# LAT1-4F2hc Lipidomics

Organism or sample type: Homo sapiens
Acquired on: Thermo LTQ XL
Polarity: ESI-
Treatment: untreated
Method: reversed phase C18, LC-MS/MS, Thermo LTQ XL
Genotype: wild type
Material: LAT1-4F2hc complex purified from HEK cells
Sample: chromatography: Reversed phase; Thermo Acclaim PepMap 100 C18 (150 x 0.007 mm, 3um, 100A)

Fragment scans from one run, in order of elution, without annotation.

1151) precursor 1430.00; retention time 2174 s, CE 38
strong (>30%): 417.25 671.44 673.59 699.46 701.55
medium (5-30%): 672.62 700.65 807.44 809.68 835.52

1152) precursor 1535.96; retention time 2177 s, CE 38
strong (>30%): 1477.93
medium (5-30%): 857.55 1477.23
weak (<5%): 915.33 1478.92

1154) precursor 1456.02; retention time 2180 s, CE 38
strong (>30%): 699.46
medium (5-30%): 417.28 435.37 755.44 835.50
weak (<5%): 671.41 727.61 807.45 834.85 1173.50

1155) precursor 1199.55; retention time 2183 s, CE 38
strong (>30%): 1163.55

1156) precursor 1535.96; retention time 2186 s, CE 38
strong (>30%): 1477.88
medium (5-30%): 857.57
weak (<5%): 915.47 1479.06

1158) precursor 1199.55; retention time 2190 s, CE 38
strong (>30%): 1163.55

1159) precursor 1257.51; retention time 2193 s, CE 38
strong (>30%): 1221.59
medium (5-30%): 1163.63 1199.40 1220.96
weak (<5%): 1185.53 1189.40

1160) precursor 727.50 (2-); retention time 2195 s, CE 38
strong (>30%): 281.28 1173.72
medium (5-30%): 282.22 417.25 590.72 595.54 658.80 659.50 1174.78
weak (<5%): 1172.96

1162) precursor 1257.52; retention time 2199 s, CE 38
strong (>30%): 1221.44
medium (5-30%): 1163.55 1199.34 1220.75
weak (<5%): 1185.54 1188.44

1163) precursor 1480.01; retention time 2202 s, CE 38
strong (>30%): 857.45 858.56 859.56 860.58 1422.11 1422.97 1423.90
medium (5-30%): 725.53 888.39 1216.71

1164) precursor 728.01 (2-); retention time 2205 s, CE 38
strong (>30%): 281.22
medium (5-30%): 282.32 309.47 417.21 595.58 601.63 1173.61 1174.91 1175.75
weak (<5%): 612.28

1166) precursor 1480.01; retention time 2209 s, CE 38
strong (>30%): 857.51 858.55 859.54 1421.78
medium (5-30%): 829.48 860.61 885.51 887.59 1214.89 1215.81
